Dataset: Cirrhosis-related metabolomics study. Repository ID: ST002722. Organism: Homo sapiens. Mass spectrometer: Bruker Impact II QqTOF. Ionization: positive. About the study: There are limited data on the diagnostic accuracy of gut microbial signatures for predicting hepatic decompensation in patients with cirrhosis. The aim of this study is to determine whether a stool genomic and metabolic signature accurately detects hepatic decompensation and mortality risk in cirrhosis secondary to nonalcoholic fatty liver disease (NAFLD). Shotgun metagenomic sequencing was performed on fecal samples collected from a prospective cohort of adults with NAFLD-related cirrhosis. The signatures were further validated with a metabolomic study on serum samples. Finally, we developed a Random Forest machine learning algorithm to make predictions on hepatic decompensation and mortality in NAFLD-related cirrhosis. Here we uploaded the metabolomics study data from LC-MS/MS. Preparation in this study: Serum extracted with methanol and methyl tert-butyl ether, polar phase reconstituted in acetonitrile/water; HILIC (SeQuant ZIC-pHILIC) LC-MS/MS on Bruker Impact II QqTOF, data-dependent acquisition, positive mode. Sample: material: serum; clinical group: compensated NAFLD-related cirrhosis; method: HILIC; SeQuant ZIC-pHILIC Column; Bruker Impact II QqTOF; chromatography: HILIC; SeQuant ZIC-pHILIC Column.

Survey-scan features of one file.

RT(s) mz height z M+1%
73 492.332 3.8e4 1 30
73 475.306 1.1e4 1 32
73 369.359 4.4e3 1 25
84 271.213 4.6e3 1 21
84 288.240 3.8e3 1 24
86 756.390 3.3e3 1 51
104 223.081 5.0e4 1 8
104 428.124 2.0e4 1 18
104 633.166 1.2e4 1 32
104 838.208 8.6e3 1 45
104 411.097 4.9e3 1 19
107 206.055 3.5e4 1 12
107 680.491 8.6e4 1 49
107 663.463 2.9e4 1 47
113 393.294 2.9e4 1 24
113 548.388 2.9e4 1 31
113 609.446 2.0e4 2 65
113 638.467 1.7e4 2 58
113 529.391 1.6e4 2 52
113 587.432 1.6e4 2 66
113 536.399 1.6e4 2 56
113 507.378 1.4e4 2 55
113 616.453 1.4e4 2 72
113 565.419 1.3e4 2 63
113 514.385 1.2e4 2 58
113 485.364 1.1e4 2 49
113 543.406 9.6e3 - -
113 594.440 9.0e3 2 67
113 376.267 7.8e3 - -
113 463.351 7.4e3 2 46
113 645.472 7.3e3 2 73
113 492.372 6.6e3 2 56
113 572.426 6.4e3 2 58
113 612.531 5.8e3 - -
113 623.459 5.8e3 - -
113 317.277 4.8e3 - -
113 595.504 4.7e3 - -
113 470.359 4.4e3 - -
113 575.476 4.3e3 - -
113 279.239 4.1e3 - -
113 601.444 4.1e3 - -
113 521.894 3.9e3 - -
113 577.492 3.6e3 - -
113 499.380 3.4e3 - -
113 281.255 3.4e3 - -
113 610.514 3.4e3 - -
113 652.468 2.8e3 - -
113 113.065 2.7e3 - -
116 602.437 2.3e4 2 61
116 520.356 2.3e4 1 35
116 653.473 2.1e4 2 60
116 624.452 2.1e4 2 58
116 646.464 2.1e4 2 56
116 631.456 2.1e4 2 65
116 573.417 2.0e4 2 48
116 660.480 2.0e4 2 55
116 675.485 2.0e4 2 66
116 558.411 2.0e4 2 56
116 595.431 1.9e4 2 53
116 697.498 1.8e4 2 65
116 617.444 1.8e4 2 53
116 668.479 1.6e4 2 70
116 551.403 1.6e4 2 63
116 544.397 1.4e4 2 45
116 726.519 1.4e4 2 88
116 639.459 1.3e4 2 65
116 705.008 1.2e4 - -
116 522.382 1.2e4 2 49
116 566.411 1.2e4 2 53
116 711.512 1.2e4 2 68
116 733.527 1.1e4 2 76
116 755.540 1.1e4 2 68
116 682.994 1.1e4 - -
116 689.500 1.1e4 2 74
116 500.370 1.0e4 2 51
116 762.551 9.8e3 2 52
116 667.486 9.1e3 2 66
116 478.356 9.1e3 2 51
116 718.522 8.3e3 2 52
116 740.532 6.9e3 2 79
116 493.362 6.4e3 2 53
116 338.350 6.4e3 - -
116 456.344 6.1e3 2 58
116 534.376 6.0e3 - -
116 674.491 5.4e3 - -
116 696.504 5.0e3 2 81
116 559.903 4.9e3 - -
116 952.677 4.2e3 - -
116 531.365 4.1e3 - -
116 769.553 3.9e3 2 66
116 747.538 3.8e3 2 70
116 515.876 3.7e3 - -
116 503.330 3.3e3 - -
116 607.104 3.2e3 3 93
116 471.850 3.1e3 - -
116 434.329 2.7e3 - -
119 631.460 2.0e4 2 69
119 580.424 2.0e4 2 73
119 690.491 1.9e4 2 53
119 748.533 1.8e4 2 58
119 719.512 1.7e4 2 65
119 734.520 1.6e4 2 49
119 632.454 1.5e4 2 41
119 661.471 1.5e4 2 54
119 588.425 1.4e4 2 47
119 792.561 1.3e4 2 60
119 574.417 1.3e4 - -
119 741.526 1.2e4 2 89
119 777.551 1.2e4 2 68
119 705.498 1.2e4 2 55
119 683.485 1.2e4 2 63
119 603.432 1.0e4 2 44
119 806.579 1.0e4 2 54
119 654.466 9.8e3 2 58
119 770.547 9.4e3 2 89
119 647.459 9.3e3 - -
119 530.388 9.2e3 2 35
119 581.417 8.9e3 2 53
119 713.004 8.7e3 2 63
119 799.565 7.9e3 2 104
119 486.361 6.7e3 - -
119 880.617 6.6e3 - -
119 784.558 6.6e3 2 87
119 506.341 6.4e3 - -
119 894.630 6.3e3 1 63
119 865.608 6.1e3 2 61
119 828.586 5.4e3 2 83
119 938.659 5.4e3 1 44
119 568.409 4.7e3 3 67
119 791.564 4.7e3 2 60
119 835.595 4.5e3 2 72
119 597.760 4.4e3 - -
119 872.614 4.3e3 2 81
119 851.100 4.3e3 2 123
119 479.347 4.3e3 - -
119 626.452 3.9e3 - -
119 578.414 3.9e3 - -
119 636.454 3.8e3 3 89
119 583.086 3.7e3 - -
119 996.707 3.7e3 - -
119 813.580 3.5e3 2 82
119 563.738 3.4e3 3 81
119 857.605 3.4e3 2 97
119 982.693 3.4e3 - -
119 559.069 3.4e3 - -
119 655.802 3.3e3 - -
119 814.076 3.3e3 - -
119 617.109 3.2e3 - -
119 508.871 3.1e3 - -
119 968.677 3.1e3 - -
119 621.779 3.0e3 - -
119 602.766 2.9e3 3 121
119 895.131 2.8e3 2 141
119 539.059 2.6e3 - -
122 763.539 1.2e4 2 65
122 662.471 1.1e4 - -
122 749.526 1.1e4 1 75
122 492.325 9.7e3 1 32
122 706.500 9.2e3 1 42
122 807.566 8.8e3 2 55
122 821.579 7.8e3 2 79
122 814.573 7.6e3 2 89
122 800.560 6.9e3 2 61
122 757.032 6.4e3 - -
122 794.557 5.8e3 1 58
122 843.592 5.8e3 2 87
122 786.552 5.5e3 1 68
122 545.386 5.5e3 - -
122 589.417 5.3e3 - -
122 640.453 5.1e3 - -
122 837.087 5.0e3 - -
122 924.646 4.7e3 - -
122 750.027 4.7e3 - -
122 612.436 4.6e3 3 76
122 501.360 4.6e3 - -
122 858.599 4.6e3 2 84
122 384.303 4.5e3 - -
122 670.473 4.0e3 3 83
122 772.544 3.9e3 - -
122 631.782 3.8e3 3 82
122 641.458 3.8e3 3 100
122 574.910 3.7e3 - -
122 902.631 3.7e3 - -
122 719.177 3.6e3 - -
122 709.502 3.6e3 3 96
122 691.984 3.5e3 - -
122 923.648 3.5e3 - -
122 661.135 3.3e3 - -
122 457.333 3.3e3 - -
122 627.112 3.3e3 3 126
122 619.447 3.3e3 - -
122 593.089 3.2e3 3 97
122 916.644 3.2e3 2 81
122 651.131 3.1e3 3 107
122 596.923 3.0e3 - -
122 704.834 2.9e3 3 115
122 901.633 2.9e3 - -
122 695.158 2.9e3 3 123
122 573.744 2.8e3 - -
125 604.432 1.1e4 1 36
125 560.405 1.0e4 1 29
125 648.460 9.2e3 1 40
125 516.378 8.8e3 - -
125 692.487 8.7e3 1 41
125 472.353 7.7e3 - -
125 736.517 7.0e3 1 49
125 478.309 5.3e3 - -
125 464.294 5.3e3 - -
125 428.327 5.2e3 - -
125 370.288 4.9e3 - -
125 656.465 4.2e3 3 66
125 714.505 4.1e3 3 78
125 675.810 3.8e3 3 95
125 729.180 3.6e3 3 109
125 665.806 3.5e3 3 84
125 494.352 3.4e3 - -
125 617.772 3.3e3 - -
125 690.819 3.3e3 - -
125 685.155 3.2e3 3 112
125 763.204 3.2e3 - -
125 680.816 3.2e3 3 88
125 809.573 3.1e3 - -
125 699.828 3.0e3 3 102
125 748.862 2.8e3 3 90
125 719.841 2.8e3 3 110
125 733.853 2.7e3 3 102
125 860.606 2.7e3 - -
125 647.122 2.7e3 - -
128 546.392 1.2e4 1 27
128 458.339 1.2e4 1 26
128 502.366 1.2e4 1 27
128 414.313 1.0e4 - -
128 590.418 1.0e4 1 33
128 634.445 8.7e3 1 42
128 678.472 6.6e3 1 44
128 547.357 5.5e3 - -
128 309.235 5.4e3 - -
128 780.546 4.7e3 - -
128 879.621 4.4e3 - -
128 564.384 4.1e3 - -
128 758.532 4.0e3 - -
128 766.536 4.0e3 - -
128 816.573 3.9e3 - -
128 287.193 3.6e3 - -
128 622.442 3.5e3 3 79
128 767.876 3.0e3 3 91
128 874.609 2.9e3 1 82
128 778.212 2.8e3 - -
128 831.587 2.8e3 - -
128 811.570 2.6e3 3 96
128 882.616 2.6e3 - -
131 444.324 1.7e4 1 27
131 488.351 1.4e4 1 30
131 532.377 1.1e4 1 30
131 576.404 9.1e3 1 32
131 585.279 9.0e3 1 42
131 303.224 8.3e3 - -
131 285.214 5.2e3 - -
131 722.505 4.9e3 1 53
131 664.458 4.5e3 - -
131 824.580 4.1e3 - -
131 666.470 3.6e3 - -
131 753.532 3.3e3 3 93
131 795.557 3.2e3 1 75
131 686.485 3.2e3 - -
131 436.262 3.0e3 - -
131 752.525 3.0e3 - -
131 826.580 3.0e3 - -
131 657.466 2.8e3 - -
131 769.539 2.7e3 - -
131 710.501 2.6e3 - -
131 853.602 2.6e3 - -
134 400.298 1.6e4 1 27
134 251.192 1.4e4 - -
134 356.272 1.1e4 - -
134 289.209 1.0e4 - -
134 228.202 6.7e3 - -
134 620.432 6.2e3 1 46
134 339.246 6.0e3 - -
134 271.198 5.8e3 - -
134 295.219 5.6e3 - -
134 462.315 4.8e3 - -
134 802.566 3.8e3 - -
134 730.518 3.7e3 - -
134 445.289 3.6e3 - -
134 759.538 3.3e3 - -
134 782.550 3.1e3 3 81
134 810.571 3.1e3 - -
134 788.558 3.0e3 - -
134 773.207 2.7e3 3 143
137 275.193 3.6e5 1 14
137 257.182 1.4e5 1 16
137 292.219 2.1e4 1 17
137 386.283 1.8e4 1 22
137 430.309 1.6e4 1 25
137 474.335 9.8e3 - -
137 518.361 7.4e3 - -
137 562.387 5.4e3 - -
137 508.322 3.6e3 - -
137 846.596 2.6e3 - -
140 342.257 1.7e4 1 25
140 281.203 1.4e4 1 20
140 237.176 1.2e4 - -
140 189.118 1.1e4 - -
140 325.230 9.4e3 - -
140 125.101 8.2e3 - -
140 434.283 4.8e3 - -
140 504.346 3.9e3 - -
140 486.338 3.7e3 - -
140 239.171 3.6e3 - -
140 420.268 3.4e3 - -
140 817.578 3.3e3 - -
140 221.159 2.9e3 - -
140 480.289 2.9e3 - -
140 701.494 2.8e3 - -
140 255.166 2.8e3 - -
143 261.177 3.3e4 1 18
143 171.107 1.6e4 - -
143 243.166 1.6e4 - -
143 372.267 1.3e4 1 22
143 416.294 1.0e4 - -
143 460.320 6.1e3 - -
143 530.362 4.4e3 - -
143 278.203 4.2e3 - -
143 574.391 3.9e3 - -
143 442.310 3.1e3 - -
143 406.252 3.1e3 - -
143 389.225 3.1e3 - -
146 247.161 2.0e5 1 14
146 229.150 1.8e5 1 14
146 267.188 2.1e4 - -
146 264.188 1.6e4 1 17
146 328.241 1.4e4 1 33
146 193.149 8.8e3 - -
146 311.215 8.6e3 - -
146 173.123 3.4e3 - -
146 392.236 3.3e3 - -
148 223.161 1.9e4 - -
148 593.342 9.4e3 1 38
148 516.348 5.9e3 - -
148 472.319 5.5e3 - -
148 284.214 5.0e3 - -
148 560.375 4.9e3 - -
148 197.123 4.9e3 - -
148 428.293 4.3e3 - -
148 648.429 4.0e3 - -
148 155.112 3.4e3 - -
148 774.548 3.1e3 - -
148 692.451 3.1e3 - -
151 215.134 4.5e4 1 13
151 502.330 6.4e3 1 28
151 358.251 6.2e3 - -
151 297.199 5.9e3 - -
151 315.225 5.4e3 - -
151 402.277 4.4e3 - -
151 546.357 4.1e3 - -
151 227.135 3.6e3 - -
151 590.384 2.9e3 - -
151 147.071 2.8e3 - -
151 446.301 2.7e3 - -
154 233.145 7.3e4 1 13
154 461.282 1.8e4 1 29
154 443.272 1.0e4 - -
154 314.225 8.7e3 - -
154 250.172 7.5e3 - -
154 458.304 6.9e3 - -
154 230.091 6.5e3 - -
154 245.145 6.0e3 - -
154 414.278 5.8e3 - -
154 476.314 5.7e3 - -
154 904.603 5.7e3 1 61
154 129.060 5.1e3 - -
154 370.252 4.4e3 - -
154 564.370 3.1e3 - -
157 253.172 1.6e4 1 16
157 433.251 8.0e3 1 23
157 432.288 7.4e3 - -
157 447.267 7.1e3 1 33
157 400.262 5.6e3 1 28
157 415.240 4.8e3 - -
157 270.199 4.5e3 - -
157 356.236 4.2e3 - -
157 488.315 4.1e3 1 45
157 429.256 3.9e3 - -
157 450.279 2.8e3 - -
157 532.342 2.8e3 - -
160 201.118 3.9e4 1 11
160 219.129 3.8e4 - -
160 209.145 2.4e4 - -
160 195.094 2.3e4 1 10
160 301.209 1.1e4 - -
160 388.262 9.7e3 - -
160 179.134 8.5e3 - -
160 216.166 5.9e3 - -
160 157.091 4.5e3 - -
160 319.219 4.4e3 - -
160 471.184 3.9e3 - -
160 442.169 3.7e3 - -
160 295.183 3.3e3 - -
160 422.247 3.1e3 - -
